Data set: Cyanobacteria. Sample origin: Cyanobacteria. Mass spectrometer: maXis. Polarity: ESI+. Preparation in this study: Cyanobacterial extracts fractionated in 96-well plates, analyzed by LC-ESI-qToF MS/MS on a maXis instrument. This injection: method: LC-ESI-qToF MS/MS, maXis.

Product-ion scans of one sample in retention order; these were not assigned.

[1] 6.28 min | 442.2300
<pre>
mz[120.0829]=440
mz[145.0477]=428
mz[163.1132]=535
mz[171.0097]=571
mz[181.0880]=487
mz[191.0529]=618
mz[195.1236]=535
mz[222.1245]=607
mz[226.0840]=571
mz[240.0464]=523
mz[255.0051]=678
mz[275.1096]=512
mz[276.0876]=464
mz[279.0518]=476
mz[281.0668]=440
mz[282.1187]=476
mz[295.1693]=737
mz[313.1923]=500
mz[315.1571]=440
mz[315.1925]=428
mz[329.6502]=487
mz[331.0935]=618
mz[335.2784]=440
mz[340.1609]=713
mz[342.1606]=440
mz[344.0038]=595
mz[346.8927]=487
mz[365.2057]=476
mz[371.3317]=500
mz[380.7767]=642
mz[385.1138]=500
mz[409.2579]=607
mz[425.0456]=630
mz[439.2191]=999
mz[440.1152]=523
mz[440.2262]=559
</pre>

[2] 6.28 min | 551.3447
<pre>
mz[105.0672]=652
mz[109.0974]=568
mz[128.0399]=679
mz[133.0674]=666
mz[153.0603]=541
mz[178.0690]=610
mz[186.0869]=721
mz[189.1102]=582
mz[199.0963]=707
mz[200.0921]=568
mz[230.1267]=597
mz[245.0613]=624
mz[248.1177]=707
mz[267.1305]=818
mz[273.0833]=568
mz[288.1948]=624
mz[301.1464]=624
mz[321.1492]=679
mz[335.1590]=777
mz[336.1864]=624
mz[341.1380]=638
mz[344.1699]=694
mz[349.1497]=541
mz[355.2228]=679
mz[356.2138]=610
mz[370.6608]=860
mz[384.1693]=597
mz[421.2334]=818
mz[449.2135]=610
mz[465.2478]=999
mz[483.2419]=652
mz[522.2943]=610
mz[535.2734]=555
mz[548.1870]=610
mz[548.3060]=555
mz[549.2195]=582
</pre>

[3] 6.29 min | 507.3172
<pre>
mz[123.0716]=393
mz[141.0489]=472
mz[151.0382]=401
mz[178.0690]=999
mz[179.0707]=401
mz[192.0856]=425
mz[203.0759]=464
mz[216.0885]=708
mz[219.0328]=425
mz[234.2693]=385
mz[260.1076]=849
mz[261.1170]=637
mz[301.1447]=441
mz[317.1742]=385
mz[318.1461]=472
mz[341.1159]=401
mz[342.1804]=488
mz[342.2122]=417
mz[343.1942]=441
mz[356.1987]=944
mz[358.1803]=488
mz[360.2480]=417
mz[362.2111]=527
mz[372.1979]=527
mz[373.2056]=574
mz[374.2105]=456
mz[376.2184]=433
mz[377.1413]=527
mz[402.2066]=401
mz[441.7534]=417
mz[445.4883]=456
mz[447.1237]=448
mz[470.2537]=503
mz[472.2453]=409
mz[488.2876]=763
mz[490.2974]=409
</pre>

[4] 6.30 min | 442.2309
<pre>
mz[129.1502]=359
mz[134.0587]=445
mz[177.0108]=328
mz[193.0081]=328
mz[208.0751]=351
mz[222.1126]=359
mz[222.1422]=335
mz[229.1284]=351
mz[236.0851]=351
mz[243.0217]=375
mz[246.0873]=351
mz[287.1753]=375
mz[293.1045]=453
mz[315.1817]=460
mz[319.9305]=414
mz[325.1847]=343
mz[339.1499]=421
mz[355.1627]=500
mz[355.6729]=500
mz[357.1984]=351
mz[360.1989]=375
mz[365.1485]=335
mz[371.1589]=367
mz[373.9824]=367
mz[381.1247]=351
mz[382.1045]=437
mz[393.1932]=359
mz[401.2211]=335
mz[408.2236]=359
mz[413.2169]=351
mz[420.2045]=382
mz[425.7177]=421
mz[439.2216]=999
mz[439.2887]=398
mz[440.1452]=367
mz[440.2192]=710
</pre>

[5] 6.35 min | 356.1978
<pre>
mz[90.9784]=505
mz[114.0821]=460
mz[126.0908]=561
mz[135.0564]=494
mz[141.0753]=494
mz[154.0719]=606
mz[159.1074]=494
mz[162.0369]=853
mz[165.1074]=617
mz[166.0806]=494
mz[178.0681]=595
mz[186.0336]=449
mz[204.0932]=449
mz[210.1421]=460
mz[214.1161]=550
mz[220.9640]=999
mz[225.1251]=505
mz[234.0811]=707
mz[235.1084]=617
mz[238.0808]=460
mz[244.1563]=494
mz[260.1387]=449
mz[268.1145]=505
mz[272.1016]=516
mz[272.1413]=640
mz[273.0775]=584
mz[283.1287]=527
mz[288.0437]=561
mz[288.9249]=606
mz[300.1558]=494
mz[300.8665]=572
mz[307.1158]=628
mz[324.1834]=584
mz[339.0031]=572
mz[346.1121]=494
mz[353.6577]=550
</pre>

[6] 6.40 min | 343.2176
<pre>
mz[91.0695]=143
mz[105.0675]=134
mz[119.8805]=143
mz[133.0057]=181
mz[135.1165]=149
mz[155.1185]=146
mz[156.9357]=143
mz[164.1523]=140
mz[169.1518]=134
mz[185.8570]=178
mz[186.9167]=134
mz[212.9149]=146
mz[218.9509]=155
mz[221.0852]=137
mz[222.1221]=149
mz[240.2258]=143
mz[247.1099]=131
mz[259.2180]=152
mz[260.1481]=143
mz[263.1290]=131
mz[263.1968]=199
mz[265.1992]=140
mz[271.0814]=158
mz[277.1905]=245
mz[294.1383]=164
mz[295.8200]=140
mz[299.1772]=137
mz[301.1402]=999
mz[302.1467]=260
mz[318.1681]=172
mz[323.1413]=420
mz[324.2029]=137
mz[339.1372]=137
mz[340.1319]=286
mz[341.1571]=169
mz[341.2068]=362
</pre>

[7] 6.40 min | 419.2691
<pre>
mz[127.0400]=297
mz[175.0811]=462
mz[179.0747]=405
mz[190.0698]=322
mz[193.0695]=421
mz[214.7862]=355
mz[236.2968]=314
mz[249.1225]=355
mz[251.0549]=446
mz[260.1641]=314
mz[281.1642]=405
mz[299.1599]=330
mz[300.9077]=504
mz[315.1582]=438
mz[326.1552]=305
mz[331.1486]=314
mz[331.2065]=330
mz[337.2279]=322
mz[339.1336]=305
mz[339.1823]=322
mz[340.1287]=330
mz[342.1688]=388
mz[350.8970]=751
mz[356.2333]=330
mz[356.9173]=314
mz[366.6799]=322
mz[375.1428]=347
mz[382.1405]=305
mz[387.7084]=421
mz[391.1921]=338
mz[393.0443]=347
mz[397.0276]=338
mz[401.1425]=305
mz[417.1494]=314
mz[417.2242]=330
mz[417.2601]=999
</pre>

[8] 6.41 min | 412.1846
<pre>
mz[126.0169]=572
mz[134.1051]=438
mz[142.0508]=426
mz[149.1611]=584
mz[166.0702]=505
mz[179.0827]=550
mz[181.1580]=516
mz[183.1214]=550
mz[194.0690]=393
mz[197.0749]=404
mz[208.0699]=471
mz[222.0687]=415
mz[226.1204]=483
mz[254.9835]=528
mz[259.0450]=483
mz[271.1469]=426
mz[298.9121]=629
mz[301.1424]=752
mz[314.2117]=404
mz[327.1388]=483
mz[337.9812]=584
mz[353.2272]=415
mz[359.2281]=426
mz[360.0146]=494
mz[369.2147]=438
mz[371.1723]=426
mz[375.2353]=426
mz[377.4630]=438
mz[406.7263]=505
mz[409.2225]=415
mz[410.1748]=999
mz[410.2256]=595
</pre>

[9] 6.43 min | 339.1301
<pre>
mz[96.8661]=184
mz[121.0973]=192
mz[132.0824]=203
mz[133.9761]=155
mz[151.0410]=155
mz[163.0044]=173
mz[166.0216]=166
mz[177.1226]=343
mz[180.0695]=188
mz[183.1403]=166
mz[192.0886]=170
mz[210.0728]=214
mz[217.1583]=155
mz[220.1807]=170
mz[222.0998]=151
mz[227.0942]=184
mz[228.0339]=147
mz[229.1261]=166
mz[229.1683]=170
mz[238.0838]=147
mz[239.8220]=158
mz[254.1707]=151
mz[254.9200]=155
mz[281.1409]=181
mz[291.1934]=155
mz[293.1222]=147
mz[296.1694]=232
mz[301.1407]=999
mz[303.7419]=218
mz[305.2073]=192
mz[308.9669]=162
mz[320.1735]=317
mz[323.1381]=240
mz[329.6908]=162
mz[333.3470]=229
mz[337.1038]=288
</pre>

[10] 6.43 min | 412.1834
<pre>
mz[121.0623]=378
mz[133.1137]=403
mz[149.0882]=370
mz[157.1054]=420
mz[166.0344]=781
mz[170.0642]=453
mz[171.0779]=344
mz[174.0845]=327
mz[181.1018]=336
mz[216.0920]=437
mz[216.1798]=411
mz[217.9861]=428
mz[234.0475]=378
mz[245.0838]=370
mz[249.0943]=327
mz[256.9896]=378
mz[263.1485]=395
mz[290.6842]=353
mz[297.0948]=395
mz[301.1429]=999
mz[302.8754]=537
mz[305.1135]=361
mz[311.1712]=420
mz[325.6667]=378
mz[343.2263]=386
mz[343.2816]=361
mz[351.1432]=336
mz[358.6642]=411
mz[370.2021]=403
mz[371.1664]=655
mz[374.6843]=428
mz[375.1776]=445
mz[409.2147]=336
mz[409.7704]=378
mz[410.1754]=403
mz[410.2983]=353
</pre>

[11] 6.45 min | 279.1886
<pre>
mz[66.0954]=93
mz[76.9540]=68
mz[95.0842]=79
mz[121.0273]=137
mz[123.1118]=89
mz[133.1046]=106
mz[134.0569]=82
mz[148.8357]=88
mz[149.0242]=999
mz[150.0351]=133
mz[178.0431]=95
mz[181.9950]=91
mz[201.1047]=66
mz[205.0928]=68
mz[233.1928]=73
mz[263.9403]=95
mz[277.1437]=80
mz[277.2065]=80
</pre>

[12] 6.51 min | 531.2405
<pre>
mz[105.0716]=745
mz[151.1095]=761
mz[165.0536]=586
mz[165.1073]=840
mz[226.0666]=682
mz[232.0757]=650
mz[277.1342]=618
mz[277.1673]=840
mz[279.1906]=713
mz[280.1977]=824
mz[301.1495]=602
mz[309.8946]=777
mz[320.1770]=745
mz[344.2667]=618
mz[353.1225]=618
mz[358.2270]=698
mz[359.0977]=682
mz[360.1846]=666
mz[362.8221]=618
mz[376.2191]=761
mz[385.2124]=650
mz[429.2536]=872
mz[430.2190]=888
mz[431.9545]=634
mz[441.2359]=650
mz[454.1294]=618
mz[454.1803]=618
mz[456.7924]=793
mz[463.9706]=682
mz[479.2918]=793
mz[489.6560]=618
mz[501.1908]=634
mz[503.0415]=650
mz[517.3859]=824
mz[528.2729]=999
mz[528.3624]=761
</pre>

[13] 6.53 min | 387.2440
<pre>
mz[95.0878]=129
mz[119.0884]=129
mz[121.1080]=134
mz[133.0996]=122
mz[140.0506]=110
mz[144.0930]=112
mz[145.0622]=141
mz[146.0250]=129
mz[152.0575]=114
mz[161.0484]=163
mz[163.0473]=124
mz[178.0681]=146
mz[189.0914]=134
mz[201.1211]=117
mz[203.1063]=141
mz[213.1237]=117
mz[232.1208]=122
mz[234.0885]=173
mz[244.1308]=112
mz[259.1294]=999
mz[260.1089]=134
mz[260.1364]=139
mz[287.1208]=304
mz[287.1676]=180
mz[288.1686]=209
mz[289.1730]=117
mz[301.1359]=124
mz[316.1673]=456
mz[346.2112]=127
mz[346.3853]=141
mz[350.1997]=117
mz[356.1708]=253
mz[367.1483]=112
mz[370.1911]=132
mz[373.1020]=114
mz[375.2164]=134
</pre>

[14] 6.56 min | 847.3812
<pre>
mz[300.1206]=41
mz[434.1824]=47
mz[435.1934]=999
mz[436.1944]=253
mz[437.2013]=157
mz[439.2243]=52
mz[540.3362]=47
mz[726.6958]=42
mz[797.9338]=52
mz[818.4486]=42
</pre>

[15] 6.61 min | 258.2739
<pre>
mz[94.0736]=716
mz[95.0839]=671
mz[119.0841]=686
mz[120.0872]=835
mz[125.8515]=626
mz[155.0935]=760
mz[158.9288]=641
mz[159.1196]=522
mz[161.1320]=790
mz[162.1312]=671
mz[171.1166]=716
mz[173.1375]=641
mz[174.0474]=641
mz[179.1444]=581
mz[180.1466]=894
mz[181.0640]=596
mz[189.0748]=671
mz[189.1706]=656
mz[190.0722]=745
mz[195.1015]=999
mz[196.0618]=641
mz[207.1348]=686
mz[213.0598]=626
mz[216.0273]=641
mz[240.2650]=566
mz[246.0813]=835
mz[256.2610]=432
mz[256.3149]=879
</pre>

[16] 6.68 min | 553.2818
<pre>
mz[176.0250]=130
mz[199.0831]=115
mz[209.0758]=112
mz[238.0898]=110
mz[271.1436]=107
mz[274.1076]=112
mz[279.1887]=120
mz[289.1625]=112
mz[289.9279]=117
mz[314.3704]=107
mz[321.1485]=192
mz[322.1505]=125
mz[329.2138]=130
mz[335.1606]=999
mz[339.1300]=122
mz[342.2386]=110
mz[345.1497]=107
mz[349.1411]=107
mz[350.1345]=107
mz[363.1613]=117
mz[376.2305]=117
mz[405.9880]=112
mz[411.9122]=110
mz[420.2234]=534
mz[421.2260]=352
mz[431.2266]=107
mz[433.1878]=172
mz[444.8677]=145
mz[445.3212]=110
mz[447.2195]=217
mz[448.2302]=227
mz[463.3491]=125
mz[472.3198]=130
mz[508.2505]=120
mz[515.1339]=112
mz[551.3505]=207
</pre>

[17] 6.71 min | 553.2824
<pre>
mz[165.0918]=208
mz[176.0804]=227
mz[211.1094]=208
mz[226.1621]=237
mz[226.9650]=218
mz[234.8670]=237
mz[248.2059]=208
mz[255.1358]=242
mz[280.8670]=297
mz[285.1088]=213
mz[285.1626]=218
mz[288.3169]=346
mz[308.9141]=218
mz[321.1465]=391
mz[322.1503]=539
mz[335.1596]=999
mz[336.1629]=213
mz[343.1615]=317
mz[349.1442]=366
mz[350.1404]=277
mz[363.1492]=277
mz[367.3125]=272
mz[376.9138]=213
mz[387.2615]=227
mz[389.1751]=213
mz[419.2166]=490
mz[420.2254]=722
mz[421.2197]=242
mz[432.1981]=223
mz[437.1090]=237
mz[448.2178]=213
mz[485.1476]=213
mz[486.0817]=223
mz[546.4238]=208
mz[551.2781]=524
mz[551.3451]=282
</pre>

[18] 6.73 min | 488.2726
<pre>
mz[99.0794]=78
mz[105.0735]=71
mz[113.0617]=60
mz[150.0592]=59
mz[164.0501]=79
mz[174.1526]=73
mz[178.0694]=101
mz[185.0411]=58
mz[190.0641]=94
mz[192.0751]=69
mz[216.9205]=76
mz[218.1034]=59
mz[219.9648]=63
mz[228.0847]=93
mz[239.1318]=63
mz[286.1447]=85
mz[340.1676]=180
mz[344.1962]=86
mz[369.1171]=62
mz[372.1992]=999
mz[373.1994]=294
mz[374.1943]=92
mz[381.2070]=59
mz[390.2064]=102
mz[402.6942]=65
mz[410.8564]=65
mz[424.8976]=90
mz[427.2721]=60
mz[449.1592]=59
mz[456.2589]=70
mz[469.3200]=92
mz[485.2947]=67
mz[486.1717]=74
mz[486.2615]=88
mz[486.3571]=95
mz[488.2798]=550
</pre>

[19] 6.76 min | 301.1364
<pre>
mz[90.9766]=409
mz[105.0687]=482
mz[105.1085]=572
mz[124.1276]=436
mz[125.9546]=500
mz[137.0972]=472
mz[166.0398]=509
mz[169.1117]=518
mz[173.1355]=881
mz[174.1346]=454
mz[183.1190]=418
mz[183.1379]=409
mz[201.1359]=409
mz[202.9887]=445
mz[203.1392]=418
mz[207.9124]=409
mz[211.1504]=445
mz[217.9541]=418
mz[229.1716]=509
mz[230.9315]=427
mz[239.1765]=545
mz[241.0814]=445
mz[243.0631]=391
mz[245.0374]=400
mz[247.1573]=436
mz[255.1796]=445
mz[256.9932]=391
mz[258.2805]=509
mz[259.1416]=482
mz[263.1360]=409
mz[274.9490]=409
mz[275.1306]=409
mz[279.0696]=518
mz[281.0446]=482
mz[285.1331]=454
mz[299.1982]=999
</pre>

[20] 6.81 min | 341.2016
<pre>
mz[105.0695]=838
mz[107.0906]=856
mz[116.8471]=696
mz[141.0871]=946
mz[155.0417]=767
mz[155.1111]=713
mz[163.1441]=678
mz[167.1466]=821
mz[183.9953]=838
mz[202.9857]=874
mz[207.1020]=981
mz[214.0111]=731
mz[225.1787]=713
mz[228.0819]=749
mz[232.0757]=785
mz[232.9254]=678
mz[240.0223]=821
mz[255.1520]=999
mz[257.0789]=803
mz[260.0679]=785
mz[264.0693]=785
mz[274.0945]=803
mz[279.1855]=713
mz[281.7686]=731
mz[288.0976]=785
mz[291.1540]=785
mz[294.8863]=678
mz[301.1352]=999
mz[308.1208]=678
mz[309.1663]=785
mz[322.2101]=838
mz[323.1825]=713
mz[329.0630]=874
mz[330.0703]=696
mz[339.1839]=749
mz[339.2194]=749
</pre>

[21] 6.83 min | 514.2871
<pre>
mz[432.2193]=999
mz[433.2226]=215
mz[434.2174]=68
</pre>

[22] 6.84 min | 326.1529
<pre>
mz[95.0936]=60
mz[137.0572]=32
mz[173.0930]=44
mz[211.0398]=33
mz[211.1411]=36
mz[213.0133]=40
mz[228.0920]=32
mz[229.2341]=51
mz[231.1182]=52
mz[236.1037]=44
mz[269.1186]=38
mz[284.2993]=48
mz[285.2800]=42
mz[286.3116]=38
mz[297.3242]=35
mz[310.3532]=40
mz[321.3278]=32
mz[326.1573]=999
</pre>

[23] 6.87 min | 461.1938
<pre>
mz[99.0821]=72
mz[125.0401]=75
mz[140.0533]=55
mz[157.0827]=67
mz[171.0359]=62
mz[193.1328]=70
mz[215.0573]=70
mz[219.0890]=70
mz[229.0896]=70
mz[232.1238]=68
mz[265.1405]=54
mz[265.1696]=83
mz[273.1559]=78
mz[285.1221]=62
mz[291.7603]=57
mz[302.1549]=62
mz[338.1637]=56
mz[345.0976]=57
mz[346.0077]=72
mz[349.1317]=75
mz[356.1160]=999
mz[357.1211]=525
mz[357.1688]=59
mz[357.2591]=78
mz[358.1266]=143
mz[358.2340]=64
mz[359.2156]=63
mz[365.7083]=55
mz[374.2155]=57
mz[389.1788]=54
mz[412.1784]=62
mz[420.1969]=63
mz[420.8540]=56
mz[458.1753]=118
mz[458.2391]=70
mz[459.1845]=114
</pre>

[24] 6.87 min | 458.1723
<pre>
mz[105.0724]=134
mz[139.0237]=78
mz[194.9514]=70
mz[232.1208]=72
mz[235.1384]=61
mz[239.1994]=62
mz[244.1185]=82
mz[247.1127]=59
mz[247.1360]=76
mz[269.1186]=72
mz[289.1445]=67
mz[300.1793]=59
mz[305.9127]=72
mz[326.1225]=65
mz[344.1924]=72
mz[356.1158]=999
mz[357.1186]=140
mz[359.2192]=65
mz[365.2099]=67
mz[387.1673]=62
mz[387.2300]=68
mz[387.8607]=70
mz[390.1924]=65
mz[394.2108]=92
mz[396.1868]=64
mz[398.2653]=75
mz[411.1689]=59
mz[411.9602]=81
mz[427.2390]=62
mz[433.2039]=68
mz[437.1271]=75
mz[439.2435]=72
mz[440.1449]=72
mz[442.2015]=61
mz[456.1582]=70
mz[456.2600]=171
</pre>

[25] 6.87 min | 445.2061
<pre>
mz[63.9544]=51
mz[94.0157]=59
mz[105.0714]=51
mz[146.1116]=67
mz[170.1080]=70
mz[172.1099]=73
mz[184.0407]=52
mz[197.1249]=58
mz[234.1385]=52
mz[242.9321]=63
mz[249.0869]=55
mz[252.0773]=55
mz[294.1208]=51
mz[305.1528]=66
mz[325.2892]=53
mz[327.1335]=74
mz[330.1457]=55
mz[339.0866]=59
mz[340.1428]=999
mz[341.1477]=355
mz[342.1491]=69
mz[343.0745]=55
mz[343.2109]=70
mz[353.2118]=51
mz[355.2269]=55
mz[356.2141]=73
mz[365.1452]=72
mz[382.1906]=55
mz[399.8675]=60
mz[405.2541]=51
mz[406.9827]=51
mz[414.1444]=53
mz[422.7628]=80
mz[425.0451]=56
mz[443.3298]=118
mz[445.2110]=94
</pre>

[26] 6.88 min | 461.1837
<pre>
mz[356.1190]=999
mz[357.1206]=295
mz[358.1172]=72
mz[459.1917]=47
</pre>

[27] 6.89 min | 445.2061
<pre>
mz[340.1444]=999
mz[341.1493]=239
mz[342.1509]=43
</pre>

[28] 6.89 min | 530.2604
<pre>
mz[127.0736]=152
mz[146.1237]=126
mz[166.0676]=133
mz[179.0746]=142
mz[226.9471]=123
mz[243.0688]=126
mz[260.1063]=142
mz[279.1255]=155
mz[285.8487]=139
mz[299.1942]=209
mz[305.0889]=136
mz[324.1025]=123
mz[327.9366]=123
mz[329.1808]=158
mz[339.1272]=161
mz[341.8300]=145
mz[348.1993]=149
mz[348.8049]=196
mz[352.0386]=139
mz[359.1729]=126
mz[379.1660]=130
mz[387.2656]=123
mz[400.9032]=155
mz[408.8843]=145
mz[410.7456]=149
mz[430.1692]=136
mz[448.1958]=999
mz[448.2447]=231
mz[449.1882]=382
mz[450.1949]=313
mz[455.2112]=139
mz[475.2003]=126
mz[485.2749]=130
mz[527.3325]=130
mz[528.3057]=142
mz[530.2666]=790
</pre>

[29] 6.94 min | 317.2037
<pre>
mz[91.0540]=73
mz[105.0691]=80
mz[119.0817]=68
mz[120.9896]=68
mz[125.0577]=76
mz[146.1041]=107
mz[162.8158]=81
mz[170.0299]=76
mz[171.1293]=93
mz[175.1104]=80
mz[179.0773]=73
mz[184.1214]=83
mz[197.0966]=80
mz[201.1716]=78
mz[210.1009]=85
mz[213.1321]=83
mz[217.1533]=103
mz[219.0945]=75
mz[221.0786]=78
mz[232.0931]=100
mz[233.1555]=73
mz[237.1688]=195
mz[239.1042]=273
mz[246.1902]=76
mz[265.1076]=163
mz[274.1134]=86
mz[283.1122]=102
mz[284.1194]=91
mz[284.1613]=95
mz[289.1482]=69
mz[299.1384]=78
mz[299.1728]=75
mz[315.1617]=159
mz[315.1884]=178
mz[315.2277]=411
mz[317.2077]=999
</pre>

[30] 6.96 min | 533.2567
<pre>
mz[170.1053]=56
mz[208.0781]=84
mz[209.1302]=65
mz[219.1184]=79
mz[226.9534]=59
mz[262.9252]=66
mz[264.9298]=58
mz[267.1826]=64
mz[268.1855]=55
mz[319.1161]=64
mz[360.1927]=61
mz[368.2583]=95
mz[374.2099]=82
mz[376.2376]=58
mz[381.0901]=64
mz[398.9008]=55
mz[406.1799]=58
mz[409.2178]=58
mz[412.2550]=59
mz[432.1672]=79
mz[432.2198]=592
mz[433.2116]=92
mz[448.1948]=248
mz[449.2002]=138
mz[450.1966]=139
mz[454.2091]=60
mz[463.8583]=58
mz[468.2966]=61
mz[471.2082]=72
mz[477.2118]=64
mz[485.2479]=101
mz[521.7762]=70
mz[530.2614]=175
mz[530.3086]=136
mz[531.2514]=999
mz[531.3791]=157
</pre>
